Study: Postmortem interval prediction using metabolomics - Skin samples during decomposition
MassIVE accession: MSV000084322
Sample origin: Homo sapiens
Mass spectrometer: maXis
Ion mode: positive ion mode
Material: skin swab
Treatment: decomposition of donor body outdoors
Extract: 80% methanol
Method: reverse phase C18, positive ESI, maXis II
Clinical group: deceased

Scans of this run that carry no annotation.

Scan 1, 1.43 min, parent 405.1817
183.0862 , 16 / 204.0137 , 14 / 217.0841 , 42 /
245.0734 , 100 / 246.0653 , 21 / 263.0008 , 15 /
263.0760 , 41 / 359.1718 , 35 / 385.1308 , 16 /
405.1838 , 22

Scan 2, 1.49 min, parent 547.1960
90.9760 , 3 / 225.0663 , 3 / 233.0415 , 4 /
233.0797 , 12 / 337.0533 , 16 / 337.1054 , 100 /
338.0370 , 4 / 338.1037 , 23 / 358.2343 , 4 /
407.0549 , 4

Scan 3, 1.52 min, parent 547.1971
233.0395 , 5 / 233.0827 , 19 / 234.0822 , 5 /
337.0440 , 13 / 337.1053 , 100 / 338.1082 , 23 /
339.0513 , 3 / 339.1172 , 5 / 356.2136 , 4 /
407.0495 , 4

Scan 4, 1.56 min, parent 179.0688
100.0823 , 17 / 137.0411 , 8 / 173.0302 , 16 /
179.0657 , 100

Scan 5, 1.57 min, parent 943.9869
81.9309 , 9 / 339.9912 , 5 / 473.9667 , 6 /
498.4883 , 8 / 628.4092 , 5 / 657.9313 , 5 /
665.0547 , 4 / 742.9102 , 5 / 789.9887 , 5 /
943.9930 , 100

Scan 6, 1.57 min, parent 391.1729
149.0233 , 11 / 181.0764 , 4 / 183.0958 , 6 /
219.0068 , 3 / 232.0909 , 3 / 233.0790 , 100 /
234.0885 , 12 / 236.0959 , 3 / 371.0945 , 4 /
389.2621 , 5

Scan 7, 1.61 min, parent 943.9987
337.0781 , 7 / 383.0647 , 9 / 406.8880 , 9 /
451.4625 , 7 / 521.0652 , 7 / 565.0182 , 11 /
663.3460 , 6 / 748.7249 , 9 / 940.9594 , 7 /
944.0096 , 100

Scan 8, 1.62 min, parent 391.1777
149.0210 , 5 / 181.0865 , 7 / 218.1107 , 5 /
225.0965 , 5 / 233.0355 , 20 / 233.0775 , 100 /
234.0774 , 21 / 261.1043 , 8 / 287.0603 , 10 /
369.1331 , 5

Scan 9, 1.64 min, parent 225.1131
105.0385 , 20 / 123.0859 , 22 / 177.9207 , 10 /
200.9601 , 20 / 209.1540 , 22 / 225.1131 , 100

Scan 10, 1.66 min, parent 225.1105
139.8255 , 30 / 164.1189 , 85 / 180.0136 , 76 /
185.0466 , 100 / 207.0494 , 93

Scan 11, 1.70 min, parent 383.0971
183.1091 , 16 / 185.0370 , 14 / 196.0528 , 16 /
223.0630 , 18 / 225.1125 , 18 / 231.1153 , 13 /
265.9661 , 17 / 325.0301 , 13 / 348.2285 , 14 /
383.0980 , 100

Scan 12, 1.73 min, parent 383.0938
81.0795 , 18 / 179.1127 , 12 / 183.1029 , 49 /
215.0161 , 16 / 223.0923 , 19 / 225.1023 , 19 /
291.0535 , 14 / 345.0974 , 12 / 360.2546 , 12 /
383.0956 , 100

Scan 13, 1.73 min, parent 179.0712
161.0961 , 48 / 179.0745 , 100

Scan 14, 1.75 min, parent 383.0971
95.0510 , 9 / 177.0626 , 12 / 181.0865 , 11 /
183.1000 , 12 / 225.1141 , 16 / 251.0841 , 11 /
308.0381 , 8 / 313.2219 , 10 / 331.2086 , 15 /
383.0934 , 100

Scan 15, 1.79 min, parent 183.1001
125.0640 , 44 / 141.9678 , 48 / 159.9637 , 100 /
160.9726 , 63 / 162.0058 , 46 / 165.0922 , 80 /
167.1082 , 48

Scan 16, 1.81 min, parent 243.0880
97.0663 , 30 / 140.0417 , 61 / 173.0104 , 26 /
180.0581 , 41 / 181.0463 , 100 / 184.1325 , 26 /
195.0731 , 31 / 204.0834 , 36 / 217.0832 , 30 /
225.0676 , 28

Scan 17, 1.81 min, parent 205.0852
113.9629 , 90 / 119.0845 , 46 / 133.0134 , 49 /
156.1046 , 100 / 159.1430 , 26

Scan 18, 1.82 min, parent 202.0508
86.0920 , 13 / 105.0356 , 16 / 123.0799 , 19 /
143.1162 , 15 / 157.1408 , 11 / 176.9566 , 11 /
183.0980 , 18 / 188.0555 , 13 / 199.0669 , 13 /
202.0476 , 100

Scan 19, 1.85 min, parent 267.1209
125.0617 , 100 / 125.0850 , 79 / 191.1038 , 68 /
215.0019 , 68 / 227.0325 , 77 / 245.0418 , 93 /
245.0825 , 55 / 246.0503 , 77 / 248.2229 , 59 /
249.1129 , 75

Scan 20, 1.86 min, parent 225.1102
111.0705 , 8 / 167.1139 , 4 / 179.0820 , 6 /
181.0478 , 8 / 191.0706 , 5 / 195.0565 , 4 /
207.0539 , 5 / 207.1076 , 12 / 207.1375 , 5 /
225.1105 , 100

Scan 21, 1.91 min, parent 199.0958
105.0298 , 14 / 139.0778 , 16 / 147.0750 , 6 /
155.0985 , 7 / 158.1497 , 9 / 181.0836 , 13 /
192.9858 , 7 / 199.0928 , 100

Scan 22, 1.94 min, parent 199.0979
97.0646 , 11 / 123.0435 , 11 / 163.1505 , 14 /
165.0894 , 15 / 167.1114 , 12 / 176.9781 , 19 /
181.0829 , 36 / 183.0802 , 16 / 183.1060 , 24 /
199.0994 , 100

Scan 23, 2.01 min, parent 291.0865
122.9684 , 13 / 123.0483 , 60 / 139.0378 , 100 /
140.0437 , 16 / 147.0448 , 33 / 148.0530 , 16 /
165.0527 , 44 / 179.0692 , 25 / 207.0653 , 24 /
208.0732 , 14

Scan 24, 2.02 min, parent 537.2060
223.0993 , 7 / 225.0997 , 4 / 303.0871 , 12 /
325.1934 , 5 / 327.1166 , 4 / 337.0176 , 7 /
337.1063 , 100 / 338.1063 , 19 / 339.1107 , 6 /
365.1370 , 4

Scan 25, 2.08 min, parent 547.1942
233.0765 , 14 / 234.0859 , 3 / 235.1011 , 3 /
336.9757 , 4 / 337.0578 , 11 / 337.1049 , 100 /
338.1039 , 19 / 339.1060 , 4 / 349.1207 , 3 /
355.2016 , 3

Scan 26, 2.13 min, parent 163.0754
85.0239 , 13 / 105.0330 , 33 / 106.0404 , 8 /
140.0332 , 10 / 163.0730 , 100

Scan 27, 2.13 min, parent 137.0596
137.0167 , 2 / 137.0615 , 100 / 137.0921 , 19

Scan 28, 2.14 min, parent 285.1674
81.0501 , 18 / 111.0382 , 17 / 133.0860 , 17 /
149.1012 , 17 / 163.0761 , 15 / 247.2383 , 42 /
249.1945 , 14 / 263.0711 , 18 / 283.1652 , 36 /
285.1702 , 100

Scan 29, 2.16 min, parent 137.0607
91.0534 , 11 / 122.0395 , 12 / 137.0572 , 100

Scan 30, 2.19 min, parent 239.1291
105.0430 , 36 / 123.0397 , 17 / 163.0683 , 100 /
164.0684 , 9 / 181.0455 , 28 / 193.0453 , 25 /
203.1177 , 36 / 221.1015 , 23 / 222.0528 , 18 /
223.1101 , 21

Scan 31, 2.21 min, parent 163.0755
105.0355 , 100 / 107.0552 , 24

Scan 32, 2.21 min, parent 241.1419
85.0529 , 31 / 97.0312 , 20 / 116.9690 , 27 /
117.0612 , 23 / 164.0729 , 31 / 167.1039 , 21 /
181.1244 , 29 / 207.1344 , 24 / 219.0050 , 23 /
241.1419 , 100

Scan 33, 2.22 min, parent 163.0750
105.0144 , 11 / 105.0321 , 10 / 130.0700 , 20 /
163.0711 , 100

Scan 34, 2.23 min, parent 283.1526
89.0600 , 71 / 97.0423 , 73 / 99.0478 , 65 /
123.1193 , 74 / 155.1121 , 70 / 247.1350 , 68 /
247.2447 , 100 / 265.1336 , 78 / 266.2620 , 95 /
281.1313 , 88

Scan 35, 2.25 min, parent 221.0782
111.0757 , 8 / 129.0881 , 2 / 136.1129 , 9 /
187.0958 , 8 / 190.0417 , 5 / 203.0805 , 9 /
203.1255 , 20 / 211.0199 , 6 / 213.9940 , 8 /
221.0743 , 100

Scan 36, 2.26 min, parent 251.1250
129.0985 , 10 / 165.0659 , 24 / 189.1024 , 13 /
192.0558 , 14 / 195.0963 , 12 / 196.0614 , 11 /
207.0990 , 13 / 209.1289 , 10 / 251.1211 , 100

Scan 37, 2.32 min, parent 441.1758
193.9874 , 8 / 202.0742 , 7 / 213.0758 , 8 /
223.0659 , 8 / 227.1129 , 9 / 233.0781 , 56 /
271.0655 , 13 / 281.1767 , 7 / 284.1613 , 8 /
441.1748 , 100

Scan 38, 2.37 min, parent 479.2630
197.0823 , 4 / 251.1259 , 100 / 252.1084 , 4 /
252.1304 , 10 / 253.1345 , 5 / 255.1360 , 4 /
261.1120 , 7 / 262.1049 , 4 / 267.1218 , 11 /
301.1187 , 4

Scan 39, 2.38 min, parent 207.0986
98.9874 , 9 / 117.1502 , 9 / 125.0480 , 7 /
159.9832 , 8 / 189.1149 , 7 / 191.1057 , 7 /
207.1012 , 100

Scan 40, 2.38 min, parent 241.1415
105.0327 , 5 / 126.0487 , 4 / 127.0778 , 3 /
163.0800 , 3 / 181.0540 , 4 / 195.1422 , 3 /
207.1005 , 4 / 223.0992 , 5 / 239.1293 , 7 /
241.1392 , 100

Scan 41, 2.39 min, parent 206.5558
95.0767 , 58 / 97.9912 , 68 / 105.0298 , 100 /
109.0667 , 53 / 113.0616 , 55 / 127.0995 , 43 /
149.0991 , 49 / 187.1006 , 68 / 189.0618 , 49 /
205.0134 , 48

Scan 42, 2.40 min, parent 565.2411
233.0690 , 14 / 249.1089 , 20 / 250.1503 , 9 /
251.1256 , 100 / 252.1363 , 18 / 307.1162 , 18 /
337.0855 , 19 / 337.1091 , 17 / 365.1238 , 14 /
365.1472 , 11

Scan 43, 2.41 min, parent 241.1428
115.0727 , 10 / 122.0741 , 17 / 164.0806 , 11 /
181.1097 , 11 / 191.9177 , 11 / 205.0716 , 12 /
207.1160 , 18 / 207.1364 , 16 / 223.1239 , 11 /
241.1410 , 100

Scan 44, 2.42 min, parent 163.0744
88.9403 , 24 / 90.9453 , 72 / 95.0826 , 70 /
105.0343 , 100 / 113.9447 , 25

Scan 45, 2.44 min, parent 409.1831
109.1046 , 10 / 183.0877 , 12 / 220.0979 , 15 /
231.1254 , 12 / 237.1090 , 10 / 245.1022 , 11 /
247.1461 , 11 / 278.1559 , 25 / 407.1734 , 16 /
409.1873 , 100

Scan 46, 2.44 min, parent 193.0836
136.8452 , 5 / 161.0636 , 7 / 163.0350 , 10 /
164.1193 , 8 / 175.1154 , 12 / 188.9714 , 3 /
193.0818 , 100

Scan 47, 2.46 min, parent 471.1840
219.0719 , 9 / 233.0762 , 14 / 234.0879 , 31 /
259.0786 , 11 / 261.1088 , 26 / 267.1163 , 6 /
283.1515 , 14 / 469.1664 , 6 / 469.2195 , 7 /
471.1828 , 100

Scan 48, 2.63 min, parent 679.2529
337.0304 , 4 / 337.1054 , 59 / 338.0456 , 3 /
338.1117 , 12 / 339.1504 , 4 / 365.1353 , 100 /
366.0737 , 5 / 366.1400 , 23 / 367.1196 , 4 /
367.1520 , 4

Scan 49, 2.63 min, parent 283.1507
147.0160 , 4 / 171.1412 , 5 / 175.1055 , 4 /
193.0846 , 5 / 265.1015 , 4 / 265.1436 , 13 /
266.0929 , 6 / 266.1310 , 5 / 281.1348 , 9 /
283.1503 , 100

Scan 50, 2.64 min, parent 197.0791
95.0732 , 1 / 105.0182 , 1 / 109.0474 , 1 /
137.0744 , 1 / 137.0994 , 2 / 168.0867 , 1 /
179.1089 , 2 / 181.0332 , 2 / 181.0920 , 1 /
197.0783 , 100

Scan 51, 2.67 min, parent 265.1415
95.0524 , 3 / 105.0331 , 3 / 171.0729 , 3 /
207.0995 , 23 / 208.1033 , 8 / 215.0146 , 3 /
248.0848 , 3 / 249.0769 , 3 / 249.1063 , 2 /
265.1400 , 100

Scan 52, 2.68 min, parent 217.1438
95.0857 , 16 / 105.0363 , 24 / 143.1001 , 13 /
159.0874 , 12 / 169.1010 , 10 / 179.0058 , 9 /
179.0405 , 16 / 189.0803 , 12 / 211.8295 , 9 /
217.1469 , 100

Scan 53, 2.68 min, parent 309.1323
161.0956 , 16 / 167.0702 , 23 / 181.0590 , 20 /
195.0197 , 18 / 215.0335 , 20 / 234.0850 , 35 /
272.1713 , 17 / 273.1192 , 19 / 307.1451 , 28 /
309.1304 , 100

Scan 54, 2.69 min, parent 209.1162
105.0367 , 17 / 123.0742 , 6 / 123.0894 , 4 /
127.0738 , 3 / 129.0870 , 4 / 149.0600 , 17 /
175.1149 , 4 / 191.1439 , 5 / 193.1229 , 5 /
209.1142 , 100

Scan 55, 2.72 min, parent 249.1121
95.0842 , 5 / 144.0547 , 5 / 161.0959 , 5 /
167.1060 , 4 / 170.0820 , 4 / 171.0861 , 9 /
189.0938 , 5 / 204.0757 , 7 / 206.0838 , 5 /
249.1083 , 100

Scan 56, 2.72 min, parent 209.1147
105.0358 , 10 / 127.0797 , 5 / 137.0623 , 5 /
149.0601 , 18 / 165.0855 , 4 / 190.0932 , 4 /
191.1490 , 7 / 193.0826 , 10 / 193.1171 , 3 /
209.1137 , 100

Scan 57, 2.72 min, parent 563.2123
233.0785 , 26 / 247.0936 , 20 / 251.1277 , 43 /
281.1456 , 28 / 307.1512 , 35 / 337.1058 , 100 /
353.1501 , 20 / 365.1318 , 50 / 399.1216 , 25 /
403.1482 , 24

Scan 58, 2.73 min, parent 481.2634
97.0202 , 8 / 159.0724 , 8 / 205.0889 , 9 /
223.0967 , 8 / 247.0901 , 8 / 249.1118 , 11 /
281.1371 , 8 / 303.1251 , 15 / 337.0964 , 9 /
481.2611 , 100

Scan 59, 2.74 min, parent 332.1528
105.0255 , 8 / 149.0617 , 100 / 150.0712 , 7 /
175.0839 , 11 / 185.0649 , 7 / 208.1060 , 7 /
276.0272 , 8 / 279.1506 , 8 / 285.0990 , 8 /
330.1616 , 10

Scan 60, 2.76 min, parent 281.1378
97.1048 , 6 / 139.1457 , 5 / 171.1009 , 5 /
179.0537 , 5 / 223.0755 , 7 / 245.1748 , 5 /
251.1124 , 9 / 264.1267 , 5 / 279.1082 , 6 /
281.1357 , 100
